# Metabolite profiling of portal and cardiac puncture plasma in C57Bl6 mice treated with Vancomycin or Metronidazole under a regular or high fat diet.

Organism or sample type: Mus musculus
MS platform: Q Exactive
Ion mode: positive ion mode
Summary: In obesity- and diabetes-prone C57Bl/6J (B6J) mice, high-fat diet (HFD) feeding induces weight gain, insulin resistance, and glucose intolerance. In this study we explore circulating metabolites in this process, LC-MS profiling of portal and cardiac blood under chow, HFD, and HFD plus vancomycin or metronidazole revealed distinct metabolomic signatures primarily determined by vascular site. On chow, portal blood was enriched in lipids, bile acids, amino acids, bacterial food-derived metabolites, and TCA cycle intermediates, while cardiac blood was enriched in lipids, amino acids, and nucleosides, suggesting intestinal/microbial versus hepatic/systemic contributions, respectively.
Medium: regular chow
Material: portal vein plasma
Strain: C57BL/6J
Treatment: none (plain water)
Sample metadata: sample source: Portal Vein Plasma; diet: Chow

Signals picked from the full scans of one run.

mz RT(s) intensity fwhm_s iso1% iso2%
458.271 103 1.9e6 3 28 -
439.227 103 1.1e6 3 - -
672.269 103 5.8e5 3 - -
646.536 103 4.0e5 3 62 -
303.178 103 2.6e5 6 - -
294.153 103 2.6e5 3 - -
219.194 103 2.5e5 3 - -
431.297 103 1.2e6 5 18 -
277.126 103 8.3e5 5 16 -
418.174 103 3.5e5 5 - -
302.230 103 3.1e5 9 - -
345.261 103 2.8e5 5 - -
449.146 103 2.3e5 3 - -
106.064 103 2.1e5 3 - -
474.303 104 2.7e6 4 27 -
511.285 104 1.4e6 3 36 -
648.624 104 1.0e6 4 - -
425.212 104 7.2e5 3 25 -
331.245 104 6.8e5 3 - -
650.639 104 6.5e5 3 57 -
478.231 104 4.3e5 3 - -
348.235 104 4.2e5 7 - -
441.245 104 3.7e5 6 - -
413.214 104 3.4e5 10 - -
300.223 104 2.4e5 4 - -
439.264 104 2.2e5 3 - -
687.296 104 1.9e5 3 - -
327.250 104 1.9e5 5 - -
385.219 104 1.8e6 3 25 -
465.243 104 1.7e6 5 28 -
671.266 104 1.6e6 3 - -
417.282 104 1.6e6 6 19 -
437.212 104 9.9e5 5 28 -
306.189 104 8.2e5 4 - -
411.234 104 8.0e5 3 - -
518.329 104 5.2e5 3 36 -
390.245 104 4.0e5 4 - -
243.194 104 2.2e5 4 - -
157.049 104 1.9e5 3 - -
597.267 104 2.4e6 3 39 -
497.269 104 1.9e6 3 25 -
451.227 104 8.3e5 4 - -
313.235 104 6.2e5 4 - -
411.196 104 5.5e5 3 - -
399.271 104 4.9e5 4 - -
476.215 104 4.3e5 4 44 -
630.613 104 3.3e5 3 52 -
636.624 104 2.9e5 4 - -
563.261 104 2.8e5 3 - -
269.209 104 2.4e5 5 - -
344.240 104 1.9e5 2 - -
317.230 104 2.5e6 3 17 -
299.219 104 1.2e6 4 - -
430.240 104 8.5e5 3 - -
649.627 104 5.3e5 3 - -
397.219 104 4.8e5 5 - -
238.179 104 4.4e5 3 - -
315.131 104 3.7e5 6 - -
599.282 104 3.5e5 3 - -
388.157 104 3.3e5 3 - -
658.253 104 2.8e5 3 - -
372.207 104 2.6e5 2 - -
656.274 104 2.3e5 6 - -
120.044 105 3.0e5 3 - -
273.215 105 2.8e5 3 - -
98.984 105 2.4e5 2 - -
256.189 105 2.2e6 3 - -
388.266 105 4.9e5 4 - -
374.251 105 4.5e5 4 - -
230.174 105 2.5e5 3 - -
455.261 105 2.0e5 3 - -
267.170 105 2.9e6 3 11 -
371.204 105 9.3e5 3 - -
385.256 105 8.4e5 3 - -
622.608 105 8.0e5 3 42 -
156.137 105 7.6e5 2 - -
657.250 105 6.8e5 3 - -
425.249 105 6.2e5 5 - -
371.276 105 4.9e5 3 - -
217.142 105 4.0e5 3 - -
211.108 105 3.9e5 3 - -
265.178 105 3.4e5 9 - -
311.219 105 3.2e5 4 - -
397.181 105 2.7e5 3 - -
620.592 105 2.2e5 3 - -
129.127 105 2.0e5 3 - -
292.152 105 2.0e5 2 - -
138.054 105 1.9e5 3 - -
461.272 106 2.5e6 3 19 -
346.220 106 2.1e6 5 19 -
375.199 106 1.8e6 3 21 -
406.277 106 1.7e6 3 23 -
483.253 106 1.5e6 4 - -
389.250 106 1.1e6 3 - -
458.280 106 7.8e5 2 - -
178.085 106 5.4e5 3 - -
416.225 106 4.9e5 3 - -
129.090 106 4.0e5 7 - -
344.213 106 3.2e5 5 - -
265.102 106 2.5e5 4 - -
